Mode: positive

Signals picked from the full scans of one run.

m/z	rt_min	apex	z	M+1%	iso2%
128.032	4.49	1.1e1	-	-	-
171.147	4.49	9.1e0	-	-	-
128.950	4.51	2.5e1	-	-	-
114.968	4.51	2.5e1	-	-	-
267.894	4.51	2.0e1	-	-	-
153.958	4.52	1.9e1	-	-	-
156.975	4.52	1.5e1	-	-	-
119.958	4.54	1.9e1	-	-	-
124.957	4.54	1.4e1	-	-	-
159.960	4.54	1.0e1	-	-	-
386.840	4.56	1.2e1	-	-	-
145.046	4.57	2.7e1	-	-	-
135.967	4.59	2.0e1	-	-	-
619.239	4.59	1.2e1	-	-	-
619.213	4.61	1.1e1	-	-	-
531.816	4.63	2.4e1	-	-	-
147.954	4.63	1.1e1	-	-	-
187.926	4.64	2.2e1	-	-	-
453.237	4.64	1.4e1	-	-	-
154.968	4.66	3.4e1	-	-	-
262.966	4.66	1.1e1	-	-	-
322.990	4.68	3.0e1	-	-	-
102.007	4.68	1.0e1	-	-	-
109.513	4.68	7.5e0	-	-	-
297.080	4.69	2.2e1	-	-	-
159.965	4.69	1.8e1	-	-	-
100.957	4.71	2.3e1	-	-	-
112.016	4.73	3.0e1	-	-	-
322.983	4.74	3.3e1	-	-	-
142.991	4.74	2.4e1	-	-	-
533.139	4.74	1.1e1	-	-	-
211.427	4.74	7.1e0	-	-	-
184.927	4.76	1.8e1	-	-	-
183.919	4.76	9.1e0	-	-	-
100.961	4.78	2.5e1	-	-	-
109.966	4.78	1.3e1	-	-	-
489.129	4.81	3.0e1	-	-	-
102.506	4.81	1.4e1	-	-	-
243.882	4.81	1.2e1	-	-	-
177.052	4.83	1.7e1	-	-	-
149.930	4.83	1.0e1	-	-	-
223.986	4.83	9.1e0	-	-	-
813.311	4.85	1.2e1	-	-	-
108.514	4.85	1.1e1	-	-	-
366.012	4.88	1.8e1	-	-	-
223.057	4.90	1.9e1	-	-	-
391.080	4.90	9.1e0	-	-	-
351.010	4.91	3.6e1	-	-	-
857.289	4.93	2.7e1	-	-	-
185.977	4.95	3.2e1	-	-	-
178.988	4.95	1.9e1	-	-	-
187.978	4.97	3.3e1	-	-	-
380.839	4.97	1.6e1	-	-	-
810.309	4.98	2.7e1	-	-	-
308.084	4.98	1.6e1	-	-	-
494.198	5.00	1.9e1	-	-	-
223.062	5.00	1.9e1	-	-	-
421.988	5.02	1.2e1	-	-	-
158.002	5.03	1.8e1	-	-	-
159.965	5.03	1.3e1	-	-	-
539.223	5.05	2.5e1	-	-	-
135.971	5.07	2.7e1	-	-	-
112.012	5.07	2.5e1	-	-	-
231.048	5.07	2.0e1	-	-	-
130.965	5.08	2.8e1	-	-	-
147.952	5.10	1.4e1	-	-	-
699.262	5.10	1.2e1	-	-	-
300.868	5.10	1.2e1	-	-	-
633.234	5.14	3.3e1	-	-	-
119.960	5.14	2.0e1	-	-	-
543.186	5.14	1.6e1	-	-	-
182.960	5.15	3.1e1	-	-	-
189.124	5.15	2.5e1	-	-	-
127.037	5.15	2.5e1	-	-	-
236.986	5.15	2.0e1	-	-	-
153.125	5.15	1.3e1	-	-	-
303.130	5.17	2.9e1	-	-	-
231.045	5.17	2.4e1	-	-	-
313.902	5.17	1.5e1	-	-	-
184.920	5.17	1.4e1	-	-	-
108.963	5.19	1.9e1	-	-	-
109.063	5.20	3.3e1	-	-	-
297.085	5.20	2.0e1	-	-	-
281.049	5.20	1.6e1	-	-	-
118.961	5.20	1.4e1	-	-	-
109.024	5.20	1.2e1	-	-	-
424.111	5.22	2.6e1	-	-	-
693.207	5.22	1.8e1	-	-	-
152.071	5.24	2.1e1	-	-	-
158.002	5.24	1.8e1	-	-	-
185.925	5.24	1.4e1	-	-	-
664.275	5.25	1.5e1	-	-	-
331.119	5.25	1.4e1	-	-	-
153.957	5.25	1.4e1	-	-	-
654.264	5.25	1.3e1	-	-	-
236.932	5.25	1.0e1	-	-	-
607.263	5.27	3.5e1	-	-	-
122.061	5.27	2.1e1	-	-	-
108.514	5.27	1.4e1	-	-	-
110.975	5.27	1.2e1	-	-	-
145.045	5.27	1.1e1	-	-	-
603.269	5.29	3.6e1	-	-	-
313.113	5.29	9.1e0	-	-	-
114.966	5.31	3.4e1	-	-	-
810.319	5.31	3.2e1	-	-	-
112.014	5.31	3.0e1	-	-	-
663.257	5.32	3.4e1	-	-	-
153.962	5.32	2.1e1	-	-	-
647.237	5.32	1.8e1	-	-	-
124.960	5.32	1.7e1	-	-	-
317.054	5.32	1.4e1	-	-	-
763.321	5.34	3.0e1	-	-	-
573.259	5.34	1.8e1	-	-	-
408.983	5.36	3.6e1	-	-	-
677.259	5.36	2.9e1	-	-	-
601.258	5.36	2.7e1	-	-	-
100.957	5.36	2.3e1	-	-	-
181.923	5.36	1.9e1	-	-	-
855.314	5.36	1.8e1	-	-	-
211.425	5.36	1.3e1	-	-	-
876.259	5.37	2.7e1	-	-	-
691.196	5.37	2.6e1	-	-	-
122.057	5.37	2.5e1	-	-	-
792.314	5.37	2.3e1	-	-	-
795.310	5.37	2.1e1	-	-	-
126.968	5.37	1.7e1	-	-	-
145.050	5.37	1.5e1	-	-	-
871.323	5.39	3.3e1	-	-	-
513.205	5.39	3.3e1	-	-	-
178.992	5.39	2.5e1	-	-	-
207.065	5.39	1.5e1	-	-	-
112.958	5.41	2.2e1	-	-	-
267.896	5.41	1.9e1	-	-	-
579.247	5.41	1.4e1	-	-	-
313.894	5.41	1.2e1	-	-	-
649.240	5.42	2.4e1	-	-	-
281.037	5.42	2.0e1	-	-	-
119.957	5.42	2.0e1	-	-	-
147.934	5.42	1.9e1	-	-	-
189.083	5.42	9.1e0	-	-	-
618.113	5.44	3.4e1	-	-	-
468.211	5.44	3.3e1	-	-	-
231.047	5.44	3.0e1	-	-	-
176.971	5.44	2.2e1	-	-	-
516.191	5.44	1.4e1	-	-	-
133.972	5.48	3.7e1	-	-	-
156.989	5.49	1.9e1	-	-	-
119.085	5.49	1.0e1	-	-	-
322.986	5.51	2.5e1	-	-	-
501.208	5.51	2.1e1	-	-	-
161.966	5.53	1.1e1	-	-	-
808.293	5.54	2.7e1	-	-	-
182.082	5.56	3.4e1	-	-	-
559.096	5.56	2.5e1	-	-	-
650.266	5.56	2.2e1	-	-	-
124.957	5.56	1.7e1	-	-	-
145.924	5.56	1.7e1	-	-	-
155.005	5.56	1.5e1	-	-	-
811.302	5.56	1.2e1	-	-	-
756.205	5.56	1.1e1	-	-	-
287.136	5.58	1.7e1	-	-	-
152.069	5.58	1.6e1	-	-	-
176.964	5.59	1.3e1	-	-	-
607.268	5.61	3.4e1	-	-	-
187.921	5.61	2.5e1	-	-	-
618.235	5.61	9.2e0	-	-	-
135.967	5.63	2.8e1	-	-	-
128.951	5.65	3.0e1	-	-	-
636.265	5.66	3.6e1	-	-	-
125.966	5.68	3.6e1	-	-	-
185.924	5.68	2.0e1	-	-	-
112.955	5.73	2.0e1	-	-	-
551.128	5.75	2.6e1	-	-	-
479.186	5.76	3.3e1	-	-	-
781.314	5.76	2.2e1	-	-	-
212.087	5.76	2.1e1	-	-	-
140.069	5.76	1.5e1	-	-	-
267.893	5.76	1.4e1	-	-	-
155.006	5.76	1.3e1	-	-	-
560.195	5.78	3.0e1	-	-	-
345.086	5.78	2.9e1	-	-	-
660.193	5.78	2.8e1	-	-	-
100.955	5.78	2.0e1	-	-	-
257.064	5.80	2.7e1	-	-	-
122.057	5.80	2.6e1	-	-	-
689.171	5.80	2.5e1	-	-	-
128.948	5.80	2.3e1	-	-	-
187.927	5.80	1.9e1	-	-	-
149.936	5.80	1.5e1	-	-	-
695.254	5.82	2.2e1	-	-	-
182.962	5.85	3.1e1	-	-	-
725.253	5.85	2.8e1	-	-	-
142.988	5.85	2.6e1	-	-	-
135.971	5.85	2.4e1	-	-	-
615.248	5.85	1.7e1	-	-	-
117.931	5.85	1.4e1	-	-	-
185.923	5.87	1.9e1	-	-	-
100.958	5.88	2.8e1	-	-	-
119.956	5.88	1.9e1	-	-	-
109.969	5.88	1.7e1	-	-	-
